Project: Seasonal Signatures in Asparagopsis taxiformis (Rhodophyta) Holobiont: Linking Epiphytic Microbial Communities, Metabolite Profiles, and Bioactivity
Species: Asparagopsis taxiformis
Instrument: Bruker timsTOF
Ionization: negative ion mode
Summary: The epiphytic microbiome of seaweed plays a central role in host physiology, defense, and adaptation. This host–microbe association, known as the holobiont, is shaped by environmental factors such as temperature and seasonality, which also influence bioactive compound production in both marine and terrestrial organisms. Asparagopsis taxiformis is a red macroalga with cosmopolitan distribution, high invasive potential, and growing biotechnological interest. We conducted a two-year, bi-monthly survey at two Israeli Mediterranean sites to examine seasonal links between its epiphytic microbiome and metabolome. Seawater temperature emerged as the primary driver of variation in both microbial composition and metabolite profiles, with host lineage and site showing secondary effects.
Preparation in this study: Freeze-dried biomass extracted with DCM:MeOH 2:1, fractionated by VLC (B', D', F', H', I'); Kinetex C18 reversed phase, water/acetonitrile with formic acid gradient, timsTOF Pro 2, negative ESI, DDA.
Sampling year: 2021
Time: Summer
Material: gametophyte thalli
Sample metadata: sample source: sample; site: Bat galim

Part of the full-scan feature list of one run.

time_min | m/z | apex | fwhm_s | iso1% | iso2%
12.62 | 442.8106 | 1.5e3 | 5 | - | -
12.62 | 440.8203 | 1.4e3 | 12 | - | -
12.64 | 322.8671 | 1.4e3 | 7 | - | -
12.66 | 158.9441 | 2.7e3 | 95 | - | -
12.66 | 504.7813 | 1.5e3 | 23 | - | -
12.67 | 384.8226 | 1.9e3 | 48 | - | -
12.67 | 482.7982 | 1.2e3 | 6 | - | -
12.69 | 260.8927 | 3.6e3 | 68 | - | -
12.71 | 199.1704 | 1.8e3 | 103 | - | -
12.71 | 115.0034 | 1.5e3 | 6 | - | -
12.71 | 464.7897 | 1.3e3 | 15 | - | -
12.72 | 300.8850 | 2.6e3 | 72 | - | -
12.72 | 402.8311 | 1.6e3 | 16 | - | -
12.74 | 362.8406 | 2.1e3 | 60 | - | -
12.74 | 442.8069 | 1.5e3 | 38 | - | -
12.74 | 520.7830 | 1.2e3 | 8 | - | -
12.76 | 172.9580 | 1.8e3 | 38 | - | -
12.76 | 460.8137 | 1.5e3 | 13 | - | -
12.76 | 562.7615 | 1.2e3 | 15 | - | -
12.78 | 300.8668 | 1.9e3 | 50 | - | -
12.78 | 482.7954 | 1.7e3 | 25 | - | -
12.78 | 380.8479 | 1.2e3 | 16 | - | -
12.79 | 462.7998 | 1.2e3 | 8 | - | -
12.81 | 400.8259 | 1.2e3 | 7 | - | -
12.85 | 440.8162 | 1.6e3 | 29 | - | -
12.86 | 340.8590 | 2.2e3 | 62 | - | -
12.90 | 158.9255 | 2.0e3 | 37 | - | -
12.93 | 216.9287 | 2.0e3 | 48 | - | -
12.95 | 196.8953 | 4.7e3 | 32 | - | -
12.95 | 460.8136 | 1.4e3 | 19 | - | -
12.97 | 194.9465 | 2.8e3 | 36 | - | -
12.97 | 220.9000 | 2.7e3 | 65 | - | -
12.97 | 376.8601 | 1.4e3 | 23 | - | -
12.97 | 298.8738 | 1.2e3 | 9 | - | -
12.98 | 296.8949 | 1.6e3 | 35 | - | -
12.98 | 522.7756 | 1.5e3 | 25 | - | -
13.00 | 420.8251 | 2.4e3 | 58 | - | -
13.00 | 252.9247 | 1.5e3 | 26 | - | -
13.02 | 198.9180 | 2.5e3 | 57 | - | -
13.02 | 318.8768 | 2.5e3 | 50 | - | -
